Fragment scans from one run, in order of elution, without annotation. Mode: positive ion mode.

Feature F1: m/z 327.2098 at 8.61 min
327.214/100.0
325.270/8.9
323.986/4.3
309.186/7.2
303.291/9.7
285.275/6.3
284.348/4.6
283.192/9.6
279.986/9.1
273.138/6.5
268.285/9.7
262.930/10.3
258.941/7.9
251.000/6.5
249.249/4.8
244.920/6.3
228.895/6.5
226.897/7.2
221.184/6.3
218.872/5.5
202.904/6.5
194.042/5.6
188.021/7.0
186.002/9.1
184.169/19.0
173.904/11.8
148.991/9.1
137.055/6.8

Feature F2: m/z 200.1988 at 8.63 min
200.200/100.0
194.986/9.4
194.964/10.5
186.088/11.5
183.999/7.4
181.982/8.6
181.164/10.4
171.094/5.7
170.088/7.6
163.980/7.0
160.953/10.7
158.967/9.8
157.116/8.2
137.954/14.5
119.957/10.4
118.924/8.0
116.989/10.0

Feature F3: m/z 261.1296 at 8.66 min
261.129/100.0
259.175/7.9
248.126/9.2
247.080/9.4
245.113/7.4
238.958/8.9
234.055/10.9
229.911/7.0
223.023/7.0
214.919/8.2
203.140/4.5
203.103/5.7
200.198/9.9
199.956/10.2
198.955/8.0
191.905/7.2
178.929/10.9
174.958/6.5
160.883/8.7
154.965/8.0
152.955/7.2
144.008/8.4
135.003/7.7

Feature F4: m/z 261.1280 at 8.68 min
261.131/100.0
259.114/7.9
243.899/5.5
225.873/6.8
221.904/6.0
221.151/10.5
220.058/8.8
218.937/4.7
215.964/8.6
210.879/8.5
206.095/8.5
200.105/8.6
196.950/7.4
157.048/6.4
142.949/6.9
130.057/8.2
101.951/13.5

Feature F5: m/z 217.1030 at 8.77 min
217.105/100.0
214.983/5.6
211.079/7.7
201.111/6.3
196.085/8.6
194.009/6.1
191.032/6.6
189.109/6.4
186.923/4.9
183.944/7.9
181.153/3.6
181.089/10.1
174.991/8.0
159.090/6.0
153.068/6.9
121.104/10.5
110.975/7.5

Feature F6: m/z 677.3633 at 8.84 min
677.371/100.0
674.425/10.2
657.416/9.0
644.099/10.6
616.161/8.8
610.982/10.8
606.877/12.0
600.125/8.8
599.921/9.0
591.469/12.2
572.662/12.8
516.324/7.6
515.924/7.4
515.315/47.7
489.892/7.8
466.932/7.4
457.417/12.4
449.842/7.8
422.120/7.8
421.139/9.8
370.273/9.0
365.133/8.0
353.132/8.8
344.901/9.8
311.805/10.0
255.141/10.6
184.066/8.0
135.001/8.6

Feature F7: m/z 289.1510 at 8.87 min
289.153/100.0
287.313/8.1
287.196/12.1
281.019/10.2
265.045/8.8
258.979/7.8
249.184/7.8
247.064/8.8
246.058/6.2
243.210/8.6
234.948/6.1
233.091/33.4
227.936/11.6
207.107/8.5
206.921/9.7
206.046/9.2
192.979/7.3
192.943/9.2
178.964/7.8
177.032/5.0
159.038/10.6
157.118/9.2
147.112/7.4
132.988/5.9
107.885/8.6

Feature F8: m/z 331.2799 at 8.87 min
329.321/10.0
329.243/9.4
329.213/9.4
312.906/13.1
309.868/12.3
307.170/8.4
292.164/8.2
291.198/7.8
291.161/10.2
290.913/8.0
290.156/48.1
289.152/100.0
287.309/5.5
274.116/6.4
267.937/9.4
259.935/12.3
245.182/7.0
233.092/11.3
194.087/9.8
187.958/16.2
177.025/6.4

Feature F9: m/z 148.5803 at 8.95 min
138.094/2.2
136.102/3.9
135.104/100.0
134.096/34.7
133.999/2.6
133.089/2.5
124.013/2.5
122.098/2.5
122.062/2.2
120.081/9.7
110.976/2.3
107.082/2.7
106.061/2.7
106.003/2.5
105.959/2.2
91.055/2.0

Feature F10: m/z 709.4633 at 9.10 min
709.467/100.0
706.416/9.9
696.732/14.4
645.908/12.6
645.024/10.9
644.014/9.9
612.002/11.1
605.564/13.1
604.923/10.9
588.984/10.6
588.028/10.9
584.808/11.6
582.222/17.6
556.274/13.6
509.862/14.1
506.918/11.4
482.909/10.9
430.181/9.9
421.204/11.4
405.169/11.1
390.935/11.6
325.234/10.9
321.948/13.4
282.977/10.9
281.119/10.9
253.877/15.8
234.076/11.4
153.096/12.4

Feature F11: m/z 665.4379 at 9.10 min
665.441/100.0
663.692/7.0
663.390/7.5
662.974/6.4
649.997/8.3
637.107/6.9
622.022/7.5
597.121/7.3
582.596/7.8
580.561/9.1
538.894/6.9
486.893/6.4
483.325/9.6
442.105/8.9
405.169/10.4
393.971/8.1
380.247/8.3
367.288/8.6
366.157/12.4
361.018/11.0
355.170/13.9
349.227/8.1
342.897/7.2
311.173/9.3
267.845/7.5
243.017/7.5
183.149/8.3
130.089/7.8

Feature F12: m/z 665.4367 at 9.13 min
665.439/100.0
663.391/13.6
661.982/11.7
628.038/6.6
608.020/8.9
598.854/9.8
596.844/7.4
587.767/12.7
586.962/11.2
572.810/9.5
516.001/6.6
512.066/9.3
501.337/7.9
494.976/7.0
481.053/7.4
439.139/10.0
416.988/6.8
405.197/9.1
354.360/8.5
350.281/8.3
339.288/11.9
338.207/8.3
296.928/9.6
291.263/10.6
239.047/6.6
147.033/10.8
127.041/11.3
113.959/8.7

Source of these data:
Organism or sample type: Streptococcus oralis
MS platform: maXis
Material: biofilm extract
Title: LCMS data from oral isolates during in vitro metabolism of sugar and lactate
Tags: oral bacteria
Repository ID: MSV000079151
